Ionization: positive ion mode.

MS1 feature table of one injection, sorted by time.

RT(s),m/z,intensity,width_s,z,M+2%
149,301.119,1.1e4,3,1,-
149,458.585,4.2e3,2,3,-
149,231.910,3.9e3,2,-,-
149,316.053,2.8e3,46,-,-
149,314.548,2.0e4,2,2,-
149,431.104,1.6e4,2,1,-
149,287.062,7.0e3,2,2,-
149,477.561,5.9e3,2,3,-
149,628.087,4.6e3,2,-,-
149,333.090,3.4e3,3,-,-
149,241.029,3.0e3,2,-,-
150,160.043,1.5e4,2,-,-
150,384.771,9.0e3,2,2,-
150,760.881,4.6e3,3,2,-
150,424.895,3.4e3,2,3,-
150,306.559,2.8e3,2,-,-
150,324.084,1.3e4,2,2,-
150,174.021,9.6e3,2,-,-
150,647.164,5.1e3,3,1,16
150,520.241,4.8e3,3,3,-
150,343.059,3.3e3,2,-,-
151,318.879,9.4e3,2,-,-
151,188.920,9.0e3,2,-,-
151,280.099,7.5e3,2,-,-
151,151.035,6.6e3,79,-,-
151,231.907,6.3e3,99,-,-
151,141.000,5.7e3,93,-,-
151,368.847,4.9e3,1,-,-
151,100.112,3.6e3,1,-,-
151,269.126,1.9e4,2,1,-
151,167.012,1.7e4,107,-,-
151,188.068,5.7e3,2,-,-
151,279.092,5.6e3,9,-,-
151,126.989,3.7e3,36,-,-
151,500.599,2.8e3,2,3,-
151,186.036,2.7e3,83,-,-
152,585.374,1.2e4,2,1,-
152,169.046,6.1e3,108,-,-
152,293.190,3.3e3,2,2,-
152,295.131,3.0e3,3,-,-
152,765.368,1.8e4,2,2,-
152,523.232,1.3e4,2,3,-
152,392.675,8.5e3,2,2,-
152,392.927,7.8e3,2,-,-
152,118.122,5.5e3,45,-,-
152,784.344,4.6e3,1,2,-
152,535.880,3.8e3,2,-,-
152,695.348,3.1e3,2,2,-
152,556.682,3.0e3,2,-,-
152,517.907,2.9e3,2,3,-
153,396.872,1.7e4,2,3,-
153,594.804,5.5e3,2,2,-
153,187.055,5.3e3,46,-,-
153,820.903,2.9e3,2,2,-
153,588.775,3.8e3,2,2,-
153,130.158,3.7e3,7,-,-
153,588.527,3.6e3,2,2,-
154,365.155,5.9e3,2,-,-
154,271.913,3.1e3,5,-,-
154,255.945,1.9e4,82,-,-
154,653.324,1.1e4,2,-,-
154,519.250,5.7e3,2,2,-
154,147.092,4.2e3,3,-,-
154,654.336,3.3e3,2,1,-
155,547.760,1.0e4,2,2,-
155,346.139,4.7e3,2,2,-
155,378.157,3.2e3,2,3,-
155,388.607,7.3e3,2,2,-
155,491.753,5.2e3,2,2,-
155,372.218,4.8e3,3,2,-
155,472.290,1.1e4,3,2,-
155,527.041,5.1e3,2,-,-
155,526.292,4.6e3,2,-,-
155,526.043,4.4e3,2,2,-
155,358.197,3.9e3,2,-,-
155,559.355,3.8e3,2,-,-
156,527.289,4.4e3,3,-,-
156,246.170,7.5e3,2,-,-
156,718.929,5.5e3,3,-,-
156,719.073,4.6e3,2,-,-
156,629.188,4.1e3,2,-,-
156,583.278,3.4e3,3,2,-
156,494.272,2.9e3,3,-,-
156,719.358,2.8e3,2,-,-
156,718.785,3.9e3,3,-,-
156,719.215,3.7e3,3,-,-
156,629.321,3.5e3,3,-,-
156,629.438,3.2e3,3,-,-
156,660.775,1.9e4,2,-,-
156,770.734,1.7e4,2,-,-
156,660.916,1.7e4,3,-,-
156,660.632,1.4e4,2,-,-
156,770.568,1.3e4,3,3,-
156,661.059,1.2e4,2,-,-
156,578.430,1.1e4,2,-,-
156,771.068,1.0e4,2,-,-
156,578.303,9.5e3,2,-,-
156,715.355,7.7e3,3,-,-
156,661.205,7.4e3,3,-,-
156,924.678,7.2e3,2,-,-
156,578.176,7.1e3,2,2,-
156,679.067,6.7e3,2,-,-
156,792.078,6.5e3,3,-,-
156,660.489,6.4e3,3,1,-
156,578.556,6.2e3,2,-,-
156,770.401,6.0e3,3,1,-
156,924.878,5.7e3,2,-,-
156,715.214,5.6e3,3,-,-
156,661.345,4.4e3,3,-,-
156,925.077,4.0e3,2,-,-
156,838.408,3.4e3,3,3,-
156,998.298,3.4e3,3,-,-
156,998.098,3.4e3,3,-,-
156,997.897,3.1e3,3,-,-
156,777.055,3.0e3,3,-,-
156,695.359,2.8e3,2,-,-
156,776.889,2.7e3,2,3,-
157,710.506,2.3e4,2,-,-
157,993.905,2.0e4,2,-,-
157,827.755,2.0e4,2,-,-
157,993.302,1.9e4,3,1,-
157,828.756,1.8e4,2,-,-
157,834.409,1.5e4,2,1,-
157,834.247,1.2e4,2,3,-
157,994.106,1.2e4,3,-,-
157,834.748,1.0e4,3,-,-
157,621.071,9.3e3,3,1,-
157,993.106,7.9e3,3,-,-
157,621.821,7.6e3,2,-,-
157,715.500,7.1e3,2,-,-
157,679.213,6.3e3,2,-,-
157,924.476,6.2e3,3,-,-
157,670.921,5.8e3,2,-,-
157,671.064,5.8e3,2,-,-
157,782.572,5.7e3,2,-,-
157,678.927,5.3e3,2,-,-
157,715.641,5.2e3,3,-,-
157,679.354,4.9e3,2,-,-
157,670.777,4.7e3,3,1,-
157,791.907,4.7e3,3,3,-
157,695.074,4.6e3,3,-,-
157,782.409,4.4e3,2,3,-
157,671.209,4.3e3,2,-,-
157,834.079,4.3e3,3,-,-
157,792.406,4.3e3,2,-,-
157,715.786,4.0e3,3,-,-
157,594.436,3.8e3,2,-,-
157,835.082,3.8e3,3,-,-
157,621.951,3.8e3,3,-,-
157,840.739,3.7e3,2,2,-
157,694.787,3.6e3,2,-,-
157,679.497,3.4e3,2,-,-
157,831.748,3.4e3,3,3,-
157,782.908,3.3e3,2,-,-
157,950.289,3.3e3,2,-,-
157,619.197,3.0e3,3,-,-
157,695.215,3.0e3,2,-,-
157,587.184,3.0e3,2,-,-
157,749.719,3.0e3,2,-,-
157,619.065,3.0e3,3,-,-
157,619.319,3.0e3,3,-,-
157,671.349,2.9e3,3,-,-
157,207.148,2.3e4,2,1,-
157,652.805,2.1e4,2,2,-
157,642.480,5.2e3,2,-,-
157,749.394,4.7e3,2,-,-
157,749.224,4.5e3,3,3,-
157,642.335,4.5e3,3,-,-
157,694.929,4.2e3,3,-,-
157,642.623,4.1e3,2,-,-
157,573.754,3.7e3,2,-,-
157,642.766,3.4e3,2,-,-
157,562.421,2.8e3,2,-,-
157,305.159,2.7e3,2,-,-
157,745.416,1.5e4,2,1,-
157,392.187,7.2e3,2,2,-
157,448.188,4.5e3,2,3,-
157,403.896,2.9e3,3,-,-
157,384.202,2.9e3,2,2,-
158,520.505,1.2e4,2,-,-
158,520.304,8.5e3,2,-,-
158,373.214,5.4e3,2,2,-
158,605.331,3.4e3,2,2,-
158,498.529,3.2e3,2,2,-
158,574.495,9.3e3,2,-,-
158,574.295,7.8e3,2,-,-
158,650.381,7.2e3,2,2,-
158,574.691,7.1e3,2,-,-
158,520.906,5.3e3,2,-,-
158,650.128,5.1e3,2,2,-
158,574.897,4.4e3,2,-,-
158,457.047,4.3e3,2,-,-
158,442.586,4.2e3,3,3,-
158,717.863,4.1e3,2,-,-
158,570.803,4.0e3,3,-,-
158,498.779,3.5e3,2,-,-
158,717.617,3.0e3,2,2,-
158,177.138,3.0e3,5,-,-
158,664.369,3.0e3,2,3,-
158,520.705,8.0e3,2,-,-
158,574.698,7.7e3,2,-,-
158,456.848,6.5e3,2,-,-
158,456.647,4.8e3,2,-,-
158,571.057,3.1e3,2,-,-
159,677.495,8.4e3,2,-,-
159,677.639,8.0e3,2,-,-
159,677.351,6.8e3,3,-,-
159,790.245,6.8e3,2,-,-
159,592.937,5.9e3,2,-,-
159,677.778,5.7e3,2,-,-
159,790.075,5.4e3,2,3,-
159,593.066,5.2e3,2,-,-
159,592.810,5.0e3,2,2,-
159,790.577,4.6e3,2,-,-
159,593.188,4.4e3,2,-,-
159,677.924,3.5e3,2,-,-
159,733.847,3.4e3,2,2,-
159,646.628,3.2e3,2,-,-
159,948.091,2.9e3,3,-,-
159,677.213,2.9e3,2,-,-
159,351.700,4.8e3,3,-,-
159,190.089,4.1e3,2,-,-
159,126.993,2.7e3,3,-,-
160,371.227,2.2e4,2,-,-
160,594.107,2.1e4,2,-,-
160,594.307,1.4e4,2,-,-
160,742.132,1.0e4,3,2,-
160,257.979,8.1e3,6,-,-
160,594.510,6.7e3,2,-,-
160,495.095,6.2e3,3,3,-
160,409.184,5.3e3,2,-,-
160,601.496,4.0e3,3,-,-
160,372.101,3.4e3,2,-,-
160,391.945,3.0e3,2,2,-
160,174.054,2.8e3,4,-,-
160,593.707,1.6e4,3,1,-
160,495.089,7.3e3,3,3,-
160,741.877,6.6e3,2,2,-
160,494.928,5.0e3,3,3,-
160,618.200,4.0e3,2,-,-
160,601.698,3.0e3,3,-,-
160,751.616,3.0e3,2,2,-
160,571.097,2.8e3,2,-,-
161,706.085,8.3e3,2,-,-
161,706.226,5.9e3,3,-,-
161,706.368,5.6e3,3,-,-
161,705.939,4.8e3,3,-,-
161,617.952,4.7e3,2,-,-
161,494.272,4.6e3,2,-,-
161,617.824,4.3e3,2,-,-
161,618.077,4.2e3,3,-,-
161,667.095,4.1e3,3,-,-
161,823.427,3.5e3,3,3,-
161,666.842,3.1e3,2,2,-
161,706.521,3.0e3,3,-,-
161,699.352,1.0e4,2,2,-
161,687.319,7.7e3,2,2,-
161,699.103,6.5e3,2,2,-
161,823.595,4.2e3,3,3,-
161,494.021,3.8e3,3,2,-
161,658.351,3.0e3,1,3,-
161,377.145,5.6e3,2,-,-
161,336.195,3.5e3,2,-,-
161,159.968,2.8e3,38,-,-
161,215.125,1.1e4,4,-,-
161,556.264,7.0e3,2,3,-
161,605.310,5.4e3,2,2,-
161,387.156,4.0e3,2,-,-
161,399.126,3.0e3,2,-,-
161,537.613,2.9e3,3,3,-
162,272.183,1.3e4,2,-,-
162,147.091,9.7e3,4,1,-
162,417.450,7.7e3,2,2,-
162,814.916,7.3e3,2,2,-
162,328.157,6.8e3,2,2,-
162,417.703,6.0e3,2,-,-
162,627.295,3.5e3,2,-,-
162,904.822,2.8e3,3,-,-
162,766.563,1.6e4,3,-,-
162,787.372,1.1e4,2,2,-
162,787.117,7.0e3,2,2,-
162,793.384,5.9e3,3,-,-
162,830.397,5.7e3,2,-,-
162,830.601,5.7e3,3,-,-
162,630.098,5.5e3,2,-,-
162,958.451,5.5e3,3,-,-
162,793.184,5.2e3,2,-,-
162,630.300,5.0e3,2,-,-
162,541.283,4.9e3,2,2,-
162,830.198,4.4e3,3,-,-
162,330.205,4.1e3,2,-,-
162,774.152,3.8e3,3,-,-
162,967.432,3.8e3,3,-,-
162,967.184,3.7e3,2,2,-
162,763.565,3.5e3,3,-,-
162,792.984,3.5e3,2,-,-
162,830.795,3.1e3,3,-,-
162,763.167,3.1e3,2,-,-
162,506.623,3.1e3,2,3,-
162,638.970,3.1e3,3,-,-
162,774.350,3.0e3,2,-,-
162,991.226,3.0e3,3,2,-
162,905.023,3.0e3,3,-,-
162,796.855,2.8e3,2,2,-
162,763.764,2.8e3,2,-,-
163,947.960,1.9e4,2,-,-
163,766.763,1.4e4,2,-,-
163,766.359,1.3e4,2,-,-
163,957.948,1.1e4,2,-,-
163,957.698,9.3e3,2,2,-
163,766.960,7.7e3,2,-,-
163,766.160,6.2e3,2,1,-
163,393.757,4.8e3,2,2,-
163,953.953,4.5e3,3,2,-
163,957.451,4.2e3,2,-,-
163,953.706,4.1e3,2,2,-
163,763.369,3.9e3,2,-,-
163,793.581,3.8e3,3,-,-
163,915.447,3.2e3,2,2,-
163,629.895,3.1e3,2,-,-
163,630.499,3.0e3,2,-,-
163,773.955,3.0e3,2,-,-
163,963.444,2.8e3,3,-,-
163,640.331,2.8e3,3,2,-
163,749.372,1.8e4,2,-,-
163,749.122,1.1e4,2,2,-
163,749.873,8.0e3,2,-,-
163,822.436,3.1e3,2,-,-
163,755.371,3.1e3,3,1,-
164,465.921,3.7e3,2,-,-
164,516.307,3.2e3,2,2,-
164,573.307,5.7e3,3,2,-
164,504.584,4.0e3,4,3,-
164,511.758,3.9e3,2,-,-
164,698.375,3.7e3,2,2,-
164,511.509,3.5e3,2,2,-
164,220.023,3.1e3,35,-,-
164,491.931,1.2e4,2,3,-
164,737.392,5.8e3,3,2,-
164,737.891,5.4e3,2,-,-
164,622.798,5.3e3,2,2,-
164,394.874,3.4e3,2,-,-
164,623.296,3.1e3,3,2,-
165,637.312,1.3e4,2,3,-
165,400.584,8.7e3,2,3,-
165,478.987,6.3e3,2,-,-
165,487.722,4.3e3,2,2,-
165,487.974,3.8e3,2,-,-
165,556.298,3.7e3,2,3,-
165,649.959,3.1e3,2,3,-
165,538.781,2.0e4,2,-,-
165,415.253,1.5e4,2,-,-
165,453.207,5.0e3,2,1,-
165,717.705,4.3e3,2,3,-
165,506.268,3.4e3,2,-,-
165,176.554,3.2e3,115,-,-
166,538.532,1.7e4,2,2,-
166,539.283,5.9e3,3,-,-
166,431.227,5.1e3,3,-,-
166,431.027,4.5e3,3,-,-
166,431.429,3.9e3,2,-,-
166,548.284,3.5e3,2,-,-
166,599.389,1.8e4,2,-,-
166,343.539,8.0e3,2,3,-
166,263.138,6.5e3,3,-,-
166,300.198,5.7e3,2,2,-
166,514.802,3.9e3,3,2,-
166,360.236,3.5e3,2,-,-
166,365.863,3.3e3,2,3,-
166,384.869,3.0e3,2,-,-
166,650.625,3.0e3,3,-,-
167,343.131,1.4e4,2,-,-
167,344.875,3.1e3,58,-,-
167,492.649,2.9e3,2,-,-
167,239.969,8.6e3,4,-,-
167,397.728,3.7e3,2,2,-
167,126.989,3.1e3,70,-,-
167,248.223,1.4e4,2,-,-
167,195.092,3.5e3,2,-,-
167,471.135,1.1e4,2,1,10
167,562.053,4.0e3,2,-,-
167,561.804,3.7e3,2,2,-
167,312.102,3.6e3,2,-,-
168,257.975,8.2e3,11,1,-
168,449.844,3.1e3,2,-,-
168,609.295,7.5e3,3,1,-
168,313.169,3.1e3,2,-,-
168,282.907,3.1e3,32,-,-
168,271.913,2.7e3,6,-,-
169,443.268,4.9e3,2,3,-
169,305.151,4.9e3,2,2,-
169,695.040,3.9e3,2,3,-
170,272.933,8.5e3,93,-,-
170,184.002,8.4e3,115,-,-
170,459.280,8.0e3,2,1,-
170,497.233,3.9e3,2,1,-
171,239.966,8.8e3,65,-,-
171,257.161,1.0e4,2,-,-
171,167.548,2.8e3,62,-,-
172,538.528,3.6e3,3,2,-
